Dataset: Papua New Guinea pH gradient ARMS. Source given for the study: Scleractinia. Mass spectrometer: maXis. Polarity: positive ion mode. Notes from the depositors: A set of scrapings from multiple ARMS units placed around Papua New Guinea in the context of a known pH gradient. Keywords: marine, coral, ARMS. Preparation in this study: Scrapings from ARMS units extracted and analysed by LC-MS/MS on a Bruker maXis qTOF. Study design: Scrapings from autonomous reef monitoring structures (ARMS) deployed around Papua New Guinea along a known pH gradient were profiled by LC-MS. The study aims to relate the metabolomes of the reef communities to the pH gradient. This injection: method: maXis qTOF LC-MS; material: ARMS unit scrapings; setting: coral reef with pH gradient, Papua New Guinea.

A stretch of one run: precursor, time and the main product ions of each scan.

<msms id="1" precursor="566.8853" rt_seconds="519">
<masses>158.9624 165.0476 173.0766 221.1492 226.9503 227.9534 228.9503 248.0452 293.1656 294.9436 297.3170 300.2480 304.9153 331.1408 425.2018 468.3754 496.8256 505.3211</masses>
<heights>124 91 115 134 999 177 295 185 134 142 134 124 97 148 97 105 115 140</heights>
</msms>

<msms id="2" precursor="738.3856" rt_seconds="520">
<masses>226.9513 259.9320 262.9214 311.9255 338.1672 376.3253 379.3093 385.2706 402.9141 422.9311 467.3248 468.1813 505.3388 549.2704 607.2509 636.3952 652.4150 738.3862</masses>
<heights>238 141 165 184 165 156 141 175 147 160 171 147 144 180 160 156 208 999</heights>
</msms>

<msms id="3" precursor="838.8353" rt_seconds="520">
<masses>140.0646 158.9633 200.9566 226.9472 300.1961 362.9268 405.9117 425.2098 430.9123 498.8958 499.8998 534.8879 551.1844 557.8674 566.8792 708.8146 712.8419 731.7705</masses>
<heights>142 407 158 273 134 549 129 153 999 169 137 123 131 126 190 123 137 126</heights>
</msms>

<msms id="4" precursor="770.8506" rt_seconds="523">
<masses>140.9588 158.9635 226.9499 227.9546 228.9654 294.9406 304.8903 338.2443 341.1568 349.8947 362.9262 363.9350 364.9326 385.2318 430.9086 566.8984 637.2717 670.9934</masses>
<heights>190 206 999 193 177 319 145 190 151 177 248 210 210 216 297 180 200 190</heights>
</msms>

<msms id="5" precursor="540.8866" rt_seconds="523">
<masses>129.9861 158.9709 162.9374 173.0819 197.9773 200.9540 201.1373 201.9482 202.1405 237.1164 300.1722 305.1753 310.9283 321.8953 405.7958 471.2009 498.2863 538.3829</masses>
<heights>170 81 123 173 98 999 64 89 59 140 206 128 154 120 70 123 61 156</heights>
</msms>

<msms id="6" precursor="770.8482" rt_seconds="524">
<masses>158.9634 173.0688 226.9482 244.1334 279.9901 294.9322 362.9253 404.9184 409.2229 430.9181 490.2206 501.1649 533.3843 633.2869 638.3101 703.4950 709.8913 727.3901</masses>
<heights>184 161 999 148 208 466 486 168 154 329 181 178 211 141 154 151 178 141</heights>
</msms>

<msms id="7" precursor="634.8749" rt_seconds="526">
<masses>91.8926 153.1364 158.9632 176.1035 200.9518 226.9519 265.1241 277.1810 288.9152 295.2004 362.9156 375.2613 399.3195 517.3465 598.3950 598.8857 600.4103 616.4231</masses>
<heights>108 144 255 116 113 999 123 137 125 149 132 118 106 104 190 130 161 111</heights>
</msms>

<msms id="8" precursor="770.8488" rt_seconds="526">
<masses>158.9560 226.9516 228.9544 294.9235 295.9502 310.9287 362.9227 403.2864 430.9076 430.9507 432.9195 440.3175 452.8588 496.1921 498.9067 590.2858 637.3155 768.6232</masses>
<heights>357 999 183 161 157 154 360 154 225 186 196 151 183 180 154 157 164 154</heights>
</msms>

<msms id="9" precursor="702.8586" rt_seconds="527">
<masses>146.9545 193.0797 226.9496 227.9459 294.9441 295.9464 330.2582 337.0416 362.9228 362.9701 390.3389 393.2737 433.2219 519.8710 598.3883 609.9033 634.0941 658.3518</masses>
<heights>153 160 999 212 157 147 180 144 571 144 202 157 206 163 183 245 153 199</heights>
</msms>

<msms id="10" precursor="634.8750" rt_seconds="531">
<masses>158.9651 160.9622 226.9504 242.9473 269.9320 294.9445 295.1390 301.0007 361.2130 431.9181 504.3784 517.1973 540.9080 543.4335 569.4588 598.4274 624.8618 632.5394</masses>
<heights>457 105 999 81 81 87 95 81 82 74 98 73 107 84 86 76 73 82</heights>
</msms>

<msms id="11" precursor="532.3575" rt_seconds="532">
<masses>158.9610 226.9552 262.9155 327.9044 329.2464 331.9277 337.2061 362.9285 373.1414 396.9727 424.9112 465.2236 495.3504 497.3057 507.2700 522.0242 530.3810 532.3636</masses>
<heights>183 263 313 125 173 120 104 144 125 144 128 122 117 135 112 122 120 999</heights>
</msms>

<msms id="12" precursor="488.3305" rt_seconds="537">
<masses>90.9752 137.0566 158.9690 173.0764 200.9475 216.9224 218.9113 227.0418 228.1196 251.1262 263.1246 353.2714 447.3182 485.3189 485.3759 486.1699 486.3366 488.3307</masses>
<heights>133 109 219 165 124 245 103 109 174 130 136 180 127 165 160 130 130 999</heights>
</msms>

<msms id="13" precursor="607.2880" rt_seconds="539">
<masses>129.9869 158.9650 163.0314 167.1380 200.9526 202.9535 226.9484 265.9688 329.2406 341.2267 397.2141 485.7538 540.0837 547.2678 604.4055 605.1494 605.4138 607.2919</masses>
<heights>256 178 125 125 999 187 197 119 150 122 125 128 153 125 128 165 137 450</heights>
</msms>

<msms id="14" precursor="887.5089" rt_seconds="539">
<masses>226.9510 242.9280 346.8816 378.9254 430.9152 449.2397 466.2410 511.9185 530.8494 540.8972 566.8813 572.8438 680.8596 702.9081 797.7207 804.2487 816.9294 887.5185</masses>
<heights>172 161 136 186 142 109 109 150 115 109 156 120 164 115 150 120 188 999</heights>
</msms>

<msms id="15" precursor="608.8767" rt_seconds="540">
<masses>122.9523 129.9859 158.9632 200.9490 218.9584 223.0591 226.9525 227.9604 293.1448 336.9307 337.0188 338.1268 341.0240 381.3001 430.9207 555.3973 607.2772 607.3438</masses>
<heights>208 333 195 999 177 156 153 205 202 238 147 162 150 156 168 156 189 153</heights>
</msms>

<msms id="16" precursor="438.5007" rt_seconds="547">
<masses>135.1040 173.0708 174.9558 209.0799 214.2598 226.9574 235.1309 242.2909 259.1747 291.1679 338.2359 367.2466 438.5005</masses>
<heights>86 88 78 90 86 69 93 252 105 78 38 92 999</heights>
</msms>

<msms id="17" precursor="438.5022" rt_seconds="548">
<masses>148.0781 158.9607 164.9350 173.0791 190.9311 220.8503 242.2803 249.0993 253.8649 270.3174 307.0903 326.2048 356.8003 372.2838 376.2456 413.1288 436.4830 438.5020</masses>
<heights>50 57 50 53 78 69 54 59 68 57 58 53 32 77 77 48 42 999</heights>
</msms>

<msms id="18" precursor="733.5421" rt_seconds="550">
<masses>226.9499 281.1795 329.2358 360.3183 362.9276 365.3061 393.2386 393.2957 393.4005 394.2984 394.3524 394.8861 395.3106 396.8739 435.3292 566.8960 693.2037 733.5402</masses>
<heights>53 57 78 53 59 54 62 999 71 370 75 59 58 55 55 55 90 102</heights>
</msms>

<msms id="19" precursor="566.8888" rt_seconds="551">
<masses>120.9901 158.9628 163.9021 183.1183 197.1303 209.1301 226.9516 226.9858 227.9570 239.0240 269.8442 295.2010 344.2526 361.0736 362.9177 367.2489 507.2797 565.3591</masses>
<heights>70 567 113 118 84 129 999 72 160 75 70 100 74 72 100 70 75 74</heights>
</msms>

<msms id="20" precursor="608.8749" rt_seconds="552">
<masses>119.0888 136.0526 158.9613 172.1124 200.9509 238.9438 268.9459 269.8671 283.2672 336.9209 362.9253 382.2619 393.2705 393.3060 424.7478 485.3517 509.8469 518.2578</masses>
<heights>130 146 213 111 999 125 176 141 192 141 160 130 148 134 120 143 116 134</heights>
</msms>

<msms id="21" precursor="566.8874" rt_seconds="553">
<masses>136.1175 147.1163 158.9624 173.0744 184.1241 226.9517 227.9576 228.9569 294.9273 318.0477 325.1572 383.1302 393.2940 394.2939 394.8783 495.2888 563.2738 565.3398</masses>
<heights>88 127 670 78 97 999 127 97 88 113 113 84 82 113 136 82 113 111</heights>
</msms>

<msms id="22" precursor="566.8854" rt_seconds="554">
<masses>90.9772 158.9609 160.9695 165.0837 175.0011 193.0878 226.9502 227.9565 236.9203 312.3090 393.3048 394.2882 404.2498 432.2154 464.2455 534.7272 565.3410 565.3763</masses>
<heights>94 482 54 70 79 84 999 118 60 74 64 79 59 62 58 76 64 59</heights>
</msms>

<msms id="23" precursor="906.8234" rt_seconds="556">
<masses>226.9505 228.9502 362.9337 430.8451 430.9156 432.8485 452.2527 498.8980 565.2578 568.8881 610.2612 634.8691 636.8524 692.2385 711.5940 715.1980 747.2435 828.8447</masses>
<heights>465 155 420 168 999 177 158 322 183 187 199 215 161 158 161 158 177 158</heights>
</msms>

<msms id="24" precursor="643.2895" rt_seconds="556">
<masses>133.0859 135.0029 200.9485 209.1098 216.9172 226.9519 234.9033 242.9459 275.1562 352.8948 371.1682 381.0682 428.7229 450.8497 451.2513 471.0550 629.3875 643.2966</masses>
<heights>92 87 224 59 59 160 65 62 79 75 77 65 113 75 75 64 88 999</heights>
</msms>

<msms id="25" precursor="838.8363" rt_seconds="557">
<masses>158.9587 217.1025 226.9489 294.9568 337.2099 362.9235 364.9371 393.3096 430.6619 430.9142 431.9203 447.9049 498.9012 499.9089 519.2635 566.8900 568.9131 705.2885</masses>
<heights>163 241 706 147 169 780 160 163 138 999 349 166 249 160 141 152 183 147</heights>
</msms>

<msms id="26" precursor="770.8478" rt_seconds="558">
<masses>133.9804 158.9608 200.9505 226.9487 294.9395 301.2218 336.9285 362.9221 363.9301 430.9140 431.9053 434.3951 443.3339 465.2716 472.8923 637.2982 666.4193 712.4769</masses>
<heights>120 146 153 999 330 108 118 664 122 342 134 111 111 118 122 233 155 120</heights>
</msms>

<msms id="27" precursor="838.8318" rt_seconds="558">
<masses>173.0717 226.9493 288.9221 294.9362 362.9233 363.9294 430.9127 431.9183 498.8948 499.4383 540.8617 566.8918 605.9240 637.2767 664.2888 747.2395 835.7073 836.6165</masses>
<heights>122 631 138 400 983 353 999 169 514 117 153 215 130 208 119 187 148 127</heights>
</msms>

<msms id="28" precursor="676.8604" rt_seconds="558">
<masses>158.9686 200.9521 226.9508 230.9485 245.9157 250.9724 265.9687 317.1642 336.9275 336.9591 362.9285 378.9071 393.3095 446.9226 453.1174 472.9096 514.9052 673.4816</masses>
<heights>172 999 482 207 213 150 285 157 348 172 222 179 166 157 157 157 204 172</heights>
</msms>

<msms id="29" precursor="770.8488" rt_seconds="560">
<masses>123.9544 158.9627 226.9515 245.7785 294.9423 362.9267 369.0548 393.1991 393.3035 395.9189 420.8965 430.9189 431.9184 473.9015 481.2516 498.9012 567.8740 707.3813</masses>
<heights>116 317 958 179 228 999 138 135 138 118 146 325 165 116 135 143 116 157</heights>
</msms>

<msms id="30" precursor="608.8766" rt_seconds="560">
<masses>158.9436 158.9642 200.9503 201.9543 226.9515 239.9601 253.1049 268.9261 268.9521 297.1255 298.9156 311.9370 336.9295 338.9408 378.1174 382.1801 474.8248 500.8718</masses>
<heights>190 179 999 149 299 149 135 243 135 135 167 164 428 144 190 182 152 149</heights>
</msms>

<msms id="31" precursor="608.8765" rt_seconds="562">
<masses>116.0592 140.9546 176.8893 179.1517 200.9502 226.9460 228.9633 242.9417 243.9447 268.9387 287.0888 310.9296 336.9304 378.9305 387.1302 413.2684 521.0302 573.3279</masses>
<heights>86 107 97 105 999 299 80 94 92 84 80 84 226 110 118 107 82 84</heights>
</msms>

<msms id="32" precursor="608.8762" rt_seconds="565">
<masses>158.9637 159.9690 200.9510 201.9543 202.9582 226.9474 251.1680 265.9546 268.9277 293.1833 323.1895 336.9251 336.9688 352.2372 463.0251 513.3486 606.4193 607.2721</masses>
<heights>124 107 999 103 119 182 94 86 122 94 96 186 84 115 82 80 82 88</heights>
</msms>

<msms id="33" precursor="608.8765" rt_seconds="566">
<masses>158.9661 200.9527 226.9482 242.9294 265.9552 269.0214 269.0638 270.9755 307.1791 310.9192 335.9183 336.9285 338.8537 398.8000 404.9096 475.3508 538.3715 582.8745</masses>
<heights>128 999 371 99 168 133 113 110 115 104 130 159 110 119 104 102 122 113</heights>
</msms>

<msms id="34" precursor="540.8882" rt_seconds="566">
<masses>132.9852 158.9615 173.0748 197.9698 200.9510 201.9547 221.9678 226.9442 268.9398 277.1777 303.8709 305.9003 310.9157 319.1745 339.0333 346.3130 410.2438 422.1397</masses>
<heights>121 100 147 110 999 103 126 89 93 105 91 133 100 77 149 93 159 86</heights>
</msms>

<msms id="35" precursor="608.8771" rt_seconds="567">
<masses>128.9538 135.0006 158.9639 174.9489 200.9505 201.9557 226.9503 228.9539 265.9612 268.9523 270.9772 271.1205 277.1804 310.9185 312.9467 336.9228 337.9268 339.2488</masses>
<heights>78 73 76 98 999 78 69 81 114 70 78 81 82 149 72 105 89 82</heights>
</msms>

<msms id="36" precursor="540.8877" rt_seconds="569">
<masses>105.0717 129.9862 158.9606 159.9711 185.1674 200.9519 201.9566 203.9526 226.9468 242.9282 243.9374 266.9805 268.9417 282.2990 336.9276 383.9008 403.2298 539.3112</masses>
<heights>130 143 222 159 156 999 156 136 209 141 183 141 120 128 128 138 123 125</heights>
</msms>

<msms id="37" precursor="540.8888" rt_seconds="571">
<masses>135.0001 158.9613 200.9516 201.9506 203.9608 226.9537 242.9372 243.9433 268.9642 282.2752 298.1750 310.9243 333.2769 336.9346 337.0661 337.9290 437.2146 483.2427</masses>
<heights>124 165 999 124 139 154 130 154 136 136 254 189 165 139 222 165 139 142</heights>
</msms>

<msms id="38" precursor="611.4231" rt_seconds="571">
<masses>158.9669 200.9527 202.9587 202.9871 225.1862 233.9151 270.9785 284.2716 307.1039 336.9271 390.9749 404.9155 405.9173 408.8356 430.9062 435.2319 477.3241 592.8252</masses>
<heights>133 482 105 157 112 140 112 138 119 999 117 197 124 112 199 154 108 159</heights>
</msms>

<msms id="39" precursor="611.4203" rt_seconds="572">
<masses>158.9629 200.9494 201.9598 202.9557 226.9502 228.9617 336.9232 347.2110 362.9116 404.9144 405.9139 405.9470 430.9059 472.9002 514.8758 582.8630 609.3356 611.4257</masses>
<heights>350 724 184 238 414 158 999 160 144 579 150 144 160 243 174 208 227 144</heights>
</msms>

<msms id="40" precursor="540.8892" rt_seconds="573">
<masses>132.9800 134.0147 200.9504 226.9502 242.9221 265.9566 294.8685 322.2488 335.2022 336.8256 364.1877 378.9065 389.2617 401.8683 497.3093 503.3189 538.3643 538.6322</masses>
<heights>67 77 999 82 126 92 103 111 101 90 71 92 88 80 101 113 92 134</heights>
</msms>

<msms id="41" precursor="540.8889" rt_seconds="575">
<masses>90.9755 101.1018 104.9925 129.9864 158.9646 197.9750 200.9505 207.1289 226.9438 254.8847 268.9393 310.1295 310.9327 378.9214 447.1727 509.3930 538.3243 539.1604</masses>
<heights>122 166 124 320 80 103 999 89 271 115 77 91 108 112 65 103 101 133</heights>
</msms>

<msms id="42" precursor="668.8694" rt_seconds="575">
<masses>158.9628 184.9839 201.9572 216.9232 226.9489 227.9538 243.9288 311.0064 347.1981 362.9282 430.9086 430.9679 433.8731 440.2263 459.2005 475.9142 504.8575 663.3871</masses>
<heights>187 132 135 118 999 130 137 115 144 252 159 187 144 115 110 110 161 135</heights>
</msms>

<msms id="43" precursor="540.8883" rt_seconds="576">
<masses>129.9865 153.0531 158.9660 200.9528 226.9521 227.9525 252.8796 294.9312 306.8929 326.2100 369.1969 379.8616 407.1335 411.2438 439.2336 476.2925 485.2469 538.5558</masses>
<heights>215 78 95 999 184 114 89 85 91 105 91 74 76 91 83 95 91 89</heights>
</msms>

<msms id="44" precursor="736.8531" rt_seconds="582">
<masses>158.9648 159.9631 226.9506 362.9227 389.2018 395.8892 404.9035 430.9143 431.9369 463.1948 463.8890 465.9953 472.8833 537.9104 566.8929 598.8436 702.8621 703.8676</masses>
<heights>331 234 999 349 243 256 243 782 239 243 252 287 239 234 521 279 230 230</heights>
</msms>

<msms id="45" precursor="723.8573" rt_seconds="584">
<masses>129.9860 158.9660 164.9197 226.9502 228.9532 294.9388 313.9465 355.1707 362.9304 364.9301 420.2098 430.9156 498.9057 676.8750 685.4498 685.4877 721.3745 721.4600</masses>
<heights>167 145 170 999 132 241 160 147 203 132 142 350 177 160 203 172 145 150</heights>
</msms>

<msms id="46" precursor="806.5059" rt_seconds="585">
<masses>158.9596 226.9495 265.9694 301.2014 329.8863 352.8950 362.9280 432.9077 447.8799 498.9206 535.3563 588.3272 589.3302 591.2540 734.8502 737.5069 803.5803 806.5078</masses>
<heights>150 317 184 93 98 96 122 102 111 104 119 93 113 137 98 106 102 999</heights>
</msms>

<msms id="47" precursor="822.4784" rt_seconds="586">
<masses>90.9755 158.9610 226.9471 227.0281 265.9584 294.9313 404.9240 413.3333 430.9123 457.9185 472.9135 478.9590 540.8984 605.8963 673.9174 773.2509 820.5708 822.4874</masses>
<heights>135 165 195 118 125 118 151 132 137 125 149 142 181 144 128 142 135 999</heights>
</msms>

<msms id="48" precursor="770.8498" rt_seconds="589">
<masses>158.9659 160.8085 184.0730 226.9505 227.9538 229.0867 294.9388 304.9888 362.9257 363.9196 404.9030 427.3155 430.9131 431.9171 451.2225 498.9040 542.9570 702.8972</masses>
<heights>218 69 78 999 71 75 218 97 682 97 105 83 166 143 71 178 74 79</heights>
</msms>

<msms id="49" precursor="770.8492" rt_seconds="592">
<masses>158.9623 226.9505 227.9585 228.9565 265.9551 294.9412 336.9315 362.9258 363.9388 385.2373 413.2643 430.9149 454.9505 498.8925 498.9075 502.8701 570.8479 637.2664</masses>
<heights>157 999 77 65 64 148 74 594 77 75 83 400 70 143 104 69 78 68</heights>
</msms>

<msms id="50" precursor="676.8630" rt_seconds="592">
<masses>132.0664 200.2359 200.9522 226.9519 265.9628 268.9381 270.0047 270.9702 310.9171 336.9276 337.9187 340.2068 378.8965 404.9192 405.0024 430.9154 446.9095 447.9059</masses>
<heights>112 106 999 323 155 125 129 116 151 425 106 141 116 161 106 219 108 106</heights>
</msms>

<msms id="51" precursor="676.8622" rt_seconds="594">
<masses>200.9506 226.9498 265.9609 307.1814 336.9233 362.9140 362.9384 378.9166 401.9319 404.9134 413.2387 430.9145 447.9044 472.9015 473.8359 473.8988 575.4247 583.8827</masses>
<heights>413 648 786 163 999 504 398 301 172 570 166 172 185 823 194 210 197 222</heights>
</msms>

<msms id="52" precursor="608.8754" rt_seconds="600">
<masses>90.9769 135.0027 158.9627 193.1646 200.9500 201.9519 226.9484 227.9538 242.9142 265.9575 336.9209 337.8553 379.9171 384.9064 404.8992 447.8857 464.0810 573.1426</masses>
<heights>65 56 91 77 999 118 229 66 58 117 210 64 59 59 65 56 60 65</heights>
</msms>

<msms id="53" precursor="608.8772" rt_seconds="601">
<masses>109.1037 129.9862 130.9928 132.9843 155.0653 158.9630 200.9504 201.9505 226.9481 242.9185 265.9565 294.9328 301.2137 306.8910 336.9231 361.2116 539.4026 573.8486</masses>
<heights>102 96 96 96 94 168 999 98 384 124 148 98 96 112 206 109 104 101</heights>
</msms>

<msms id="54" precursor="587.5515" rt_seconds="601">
<masses>90.9751 158.9591 158.9881 184.8855 216.9279 226.9493 265.9599 268.9445 305.1294 314.1399 337.1683 346.3254 430.9093 539.3148 540.8781 560.9402 585.4406 587.5501</masses>
<heights>145 159 190 174 156 510 164 153 137 148 143 143 307 151 230 153 172 999</heights>
</msms>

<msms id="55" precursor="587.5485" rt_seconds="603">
<masses>158.9632 200.9480 200.9677 226.9487 231.1263 266.9867 294.9399 363.1626 378.9215 469.9213 472.8996 502.8362 505.4238 521.3318 525.4387 540.9018 585.7238 587.5461</masses>
<heights>74 162 104 157 75 93 74 80 83 86 72 81 86 75 83 71 81 999</heights>
</msms>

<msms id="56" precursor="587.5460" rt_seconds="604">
<masses>106.9511 129.1686 158.9633 200.9485 226.9480 248.1369 250.1537 265.9592 268.9328 310.9293 336.9330 383.2551 383.2980 404.9062 406.9203 419.3101 475.3414 587.5522</masses>
<heights>153 111 251 317 361 111 140 200 196 106 217 125 106 117 106 111 113 999</heights>
</msms>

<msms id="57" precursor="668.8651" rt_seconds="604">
<masses>106.9490 158.9648 226.9494 230.9337 242.9151 298.9124 354.0888 362.9311 394.3052 394.8904 430.9164 431.9413 498.9005 524.4788 569.9252 608.8727 634.8901 640.8385</masses>
<heights>101 236 999 111 135 103 141 538 101 229 480 129 176 111 137 156 105 105</heights>
</msms>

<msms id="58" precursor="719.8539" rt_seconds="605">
<masses>137.0945 158.9666 226.9514 242.9217 243.9451 265.9596 294.9446 310.9245 330.2588 362.9261 378.9176 379.9134 425.7081 447.9113 456.1862 472.9081 651.3022 652.3010</masses>
<heights>187 231 999 262 465 184 184 244 203 331 325 300 275 275 181 219 206 225</heights>
</msms>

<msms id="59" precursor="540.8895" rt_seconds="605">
<masses>107.9660 158.9646 197.9779 198.9704 200.9511 243.9413 265.9543 266.9619 268.9556 275.1432 363.9306 366.9133 371.1724 379.9116 383.0914 429.0076 447.8927 498.1766</masses>
<heights>142 306 144 111 999 129 126 109 111 124 109 147 134 137 111 152 121 114</heights>
</msms>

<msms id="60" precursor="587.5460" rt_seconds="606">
<masses>158.9618 176.9738 200.9499 219.1360 226.9478 242.9197 247.9551 265.9580 303.2219 315.2324 336.9239 378.0519 404.9105 430.9059 473.4081 584.3303 585.5721 587.5457</masses>
<heights>332 83 148 91 551 81 110 102 91 107 191 88 88 90 98 84 93 999</heights>
</msms>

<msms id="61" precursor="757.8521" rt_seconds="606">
<masses>226.9480 227.9463 242.9257 265.9596 294.9274 336.9245 362.9301 399.2168 405.9252 420.8946 431.9163 472.9077 488.8639 540.8897 558.7957 608.8964 615.8066 622.8842</masses>
<heights>999 152 201 152 181 168 247 155 208 356 162 267 326 231 188 228 168 152</heights>
</msms>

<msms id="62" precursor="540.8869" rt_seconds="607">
<masses>129.9872 130.9911 132.9915 158.9709 197.9746 200.9516 201.9539 226.9486 240.1293 243.9390 247.1654 265.9618 269.1280 321.8633 336.9297 378.9338 383.1294 502.2928</masses>
<heights>166 166 146 120 169 999 125 380 114 143 109 224 112 125 117 114 120 130</heights>
</msms>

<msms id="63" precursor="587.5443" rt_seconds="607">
<masses>158.9645 197.9774 200.9479 226.9500 227.9487 233.0703 242.9191 265.9768 315.1857 336.9290 398.2144 472.9221 487.4133 519.2581 584.3866 584.9159 585.4734 587.5516</masses>
<heights>204 100 248 455 142 115 150 102 150 156 104 146 104 108 106 136 100 999</heights>
</msms>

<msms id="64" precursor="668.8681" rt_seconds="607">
<masses>158.9608 177.0131 226.9469 294.9352 309.1973 313.9820 326.9389 362.9208 415.9861 430.9171 433.0020 464.8719 490.8642 498.9022 532.9387 566.8863 598.8456 666.4344</masses>
<heights>187 183 999 259 221 180 183 439 204 169 183 187 176 539 232 183 315 232</heights>
</msms>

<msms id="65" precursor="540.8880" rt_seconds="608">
<masses>90.9808 129.9868 130.9861 132.9637 158.9681 168.1349 197.9798 198.9836 200.9501 201.9507 226.9480 252.8764 268.9348 269.0654 282.2853 310.9208 336.9223 442.2185</masses>
<heights>118 304 164 143 131 143 213 173 999 179 574 109 128 176 149 128 246 112</heights>
</msms>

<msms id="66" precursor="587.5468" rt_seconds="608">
<masses>158.9660 200.9500 226.9518 231.0990 245.1478 265.9633 326.8951 336.9237 349.2355 352.0491 362.9220 366.2296 384.8485 399.2349 470.9367 472.8932 554.8625 587.5438</masses>
<heights>150 162 269 89 92 84 105 95 97 79 120 80 87 80 82 139 104 999</heights>
</msms>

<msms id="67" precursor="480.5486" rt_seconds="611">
<masses>129.9876 138.0560 158.9611 216.9200 221.0756 226.9495 239.9600 243.0186 265.9653 270.8844 277.9096 279.0255 343.1341 343.2137 350.1074 423.1940 478.3001 480.5504</masses>
<heights>111 107 89 117 97 138 113 73 89 93 71 71 87 125 107 103 73 999</heights>
</msms>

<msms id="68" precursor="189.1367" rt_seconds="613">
<masses>106.9019 120.0814 120.1010 134.0954 134.1168 135.1021 142.0935 148.1056 149.1195 150.1202 159.0991 160.1088 173.1140 174.1213 189.1407</masses>
<heights>165 145 68 999 184 194 155 194 420 165 188 136 217 194 133</heights>
</msms>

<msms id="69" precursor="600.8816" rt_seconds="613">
<masses>158.9636 200.9540 226.9496 228.9500 259.1030 268.9366 294.0776 294.9416 312.9791 325.0682 328.8988 362.9256 363.9351 394.8773 397.2159 430.9184 498.8986 598.8920</masses>
<heights>330 171 999 145 160 157 154 126 137 151 182 456 246 162 160 375 145 168</heights>
</msms>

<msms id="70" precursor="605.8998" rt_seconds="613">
<masses>128.9563 130.0139 158.9614 197.9838 200.9491 201.9548 226.9514 242.9512 251.0488 265.9622 268.9575 294.0912 307.0117 318.1797 336.9232 369.2010 448.9598 604.3708</masses>
<heights>97 134 151 103 999 147 606 103 118 292 110 95 95 122 281 95 108 188</heights>
</msms>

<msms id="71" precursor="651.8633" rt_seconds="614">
<masses>107.9660 129.9864 158.9625 179.1035 200.9522 226.9493 243.9436 295.9708 336.9206 346.2458 364.9261 378.9425 430.9101 463.8738 469.9157 498.9143 519.2653 531.3399</masses>
<heights>157 157 264 182 503 999 151 182 151 165 149 149 149 168 190 154 165 162</heights>
</msms>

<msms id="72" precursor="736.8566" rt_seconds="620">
<masses>158.9632 226.9509 294.9355 362.9236 401.9281 430.9192 464.8988 466.8662 480.5494 498.8979 531.8929 566.9001 598.8422 634.8652 702.8290 702.8665 702.9743 733.5238</masses>
<heights>153 999 196 306 142 242 204 177 150 212 153 175 166 247 185 242 137 196</heights>
</msms>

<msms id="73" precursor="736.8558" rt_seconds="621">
<masses>158.9671 226.9522 265.9688 295.0175 362.9236 430.9223 463.8328 469.9296 472.9121 486.9162 498.9051 532.8824 537.1451 566.8917 600.8869 628.8415 635.8881 702.8812</masses>
<heights>262 999 110 81 127 156 115 100 119 85 127 117 85 125 98 83 97 261</heights>
</msms>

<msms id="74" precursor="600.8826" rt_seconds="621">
<masses>106.9494 158.9624 200.9590 205.1068 226.9499 227.9622 242.9331 362.9268 362.9836 363.9334 379.9132 409.2376 430.2803 430.9141 498.8962 529.4423 569.3147 598.8738</masses>
<heights>92 365 137 99 999 101 137 345 117 137 98 94 116 267 166 112 112 87</heights>
</msms>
